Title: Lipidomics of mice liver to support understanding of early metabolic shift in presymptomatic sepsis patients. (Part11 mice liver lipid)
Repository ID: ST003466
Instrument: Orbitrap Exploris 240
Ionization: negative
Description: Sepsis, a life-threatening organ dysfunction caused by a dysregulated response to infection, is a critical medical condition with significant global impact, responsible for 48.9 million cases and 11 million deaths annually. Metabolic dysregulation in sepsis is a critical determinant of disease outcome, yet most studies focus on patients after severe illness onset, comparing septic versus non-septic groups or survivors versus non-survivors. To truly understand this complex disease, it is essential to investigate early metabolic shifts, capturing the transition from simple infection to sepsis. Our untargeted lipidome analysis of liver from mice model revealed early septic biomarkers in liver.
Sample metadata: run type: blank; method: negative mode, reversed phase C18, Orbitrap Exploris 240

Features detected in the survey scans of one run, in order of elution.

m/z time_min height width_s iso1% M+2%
229.921 20.01 4.2e4 9 - -
893.811 20.01 3.9e4 4 - -
200.940 20.01 3.3e4 12 - -
655.815 20.01 3.3e4 11 - -
451.851 20.01 3.0e4 6 - -
925.765 20.03 4.5e4 11 - -
770.865 20.03 4.0e4 6 - -
207.976 20.04 3.5e4 8 - -
870.804 20.04 2.7e4 5 - -
802.816 20.05 5.4e4 24 - -
207.837 20.05 3.5e4 22 - -
924.753 20.06 5.3e4 21 - -
339.911 20.06 3.7e4 6 - -
815.794 20.06 3.3e4 7 - -
682.906 20.06 2.9e4 5 - -
722.785 20.07 5.1e4 4 - -
489.214 20.07 4.6e4 47 - -
747.805 20.07 4.4e4 5 - -
460.865 20.07 3.9e4 9 - -
370.886 20.07 3.3e4 4 - -
531.883 20.08 4.9e4 48 - -
857.778 20.08 4.8e4 25 - -
711.775 20.08 2.6e4 4 - -
535.289 20.09 4.8e4 20 - -
391.004 20.09 4.2e4 8 - -
429.859 20.09 2.9e4 14 - -
355.158 20.09 2.7e4 5 - -
830.762 20.10 5.1e4 10 - -
597.134 20.10 4.1e4 13 - -
724.800 20.10 4.0e4 11 - -
356.846 20.10 3.8e4 14 - -
522.914 20.10 3.7e4 9 - -
200.940 20.10 3.7e4 7 - -
643.789 20.10 3.4e4 5 - -
228.963 20.10 3.2e4 4 - -
656.812 20.10 2.7e4 5 - -
712.757 20.11 3.2e4 5 - -
764.769 20.12 4.8e4 25 - -
381.958 20.14 5.3e4 49 - -
791.789 20.14 4.7e4 30 - -
719.865 20.14 3.8e4 5 - -
673.838 20.14 3.5e4 6 - -
580.913 20.14 3.5e4 9 - -
386.861 20.14 3.4e4 3 - -
927.765 20.14 3.1e4 5 - -
309.174 20.14 3.0e4 13 - -
747.806 20.15 5.8e4 3 - -
216.937 20.15 4.3e4 7 - -
274.982 20.15 4.1e4 11 - -
417.900 20.15 3.7e4 5 - -
344.135 20.15 3.6e4 9 - -
384.951 20.15 3.4e4 15 - -
710.760 20.15 3.4e4 10 - -
239.067 20.15 3.3e4 9 - -
976.763 20.16 5.6e4 15 - -
586.811 20.16 5.0e4 49 - -
408.886 20.16 3.3e4 3 - -
424.834 20.16 2.8e4 5 - -
282.941 20.17 5.1e4 41 - -
554.890 20.17 4.8e4 39 - -
912.788 20.17 4.3e4 4 - -
765.805 20.17 3.7e4 5 - -
814.783 20.17 3.3e4 11 - -
419.320 20.18 5.0e4 25 - -
922.816 20.18 4.1e4 10 - -
705.820 20.18 3.5e4 26 - -
861.791 20.18 3.0e4 9 - -
574.848 20.18 2.9e4 9 - -
369.903 20.18 2.5e4 10 - -
800.804 20.19 5.4e4 19 - -
520.872 20.19 4.7e4 73 - -
688.832 20.19 3.8e4 4 - -
951.770 20.19 3.7e4 13 - -
227.493 20.19 3.6e4 14 - -
546.932 20.20 4.5e4 36 - -
340.203 20.20 4.2e4 30 - -
516.826 20.21 5.4e4 27 - -
996.822 20.21 5.1e4 22 - -
478.944 20.21 5.1e4 30 - -
844.802 20.21 4.8e4 10 - -
1003.780 20.21 2.8e4 5 - -
271.921 20.22 3.4e4 9 - -
400.926 20.23 3.5e4 19 - -
303.940 20.23 2.9e4 5 - -
803.831 20.24 4.1e4 9 - -
245.893 20.24 3.5e4 17 - -
520.935 20.24 3.2e4 5 - -
870.803 20.26 4.1e4 9 - -
590.902 20.26 3.8e4 15 - -
217.866 20.26 2.8e4 7 - -
588.827 20.27 5.7e4 14 - -
724.800 20.27 4.7e4 4 - -
656.812 20.27 4.7e4 11 - -
910.779 20.27 3.1e4 6 - -
242.898 20.27 2.5e4 4 - -
494.245 20.28 4.1e4 36 - -
247.890 20.28 3.2e4 14 - -
658.889 20.28 3.1e4 15 - -
779.824 20.28 3.1e4 7 - -
383.865 20.29 4.6e4 43 - -
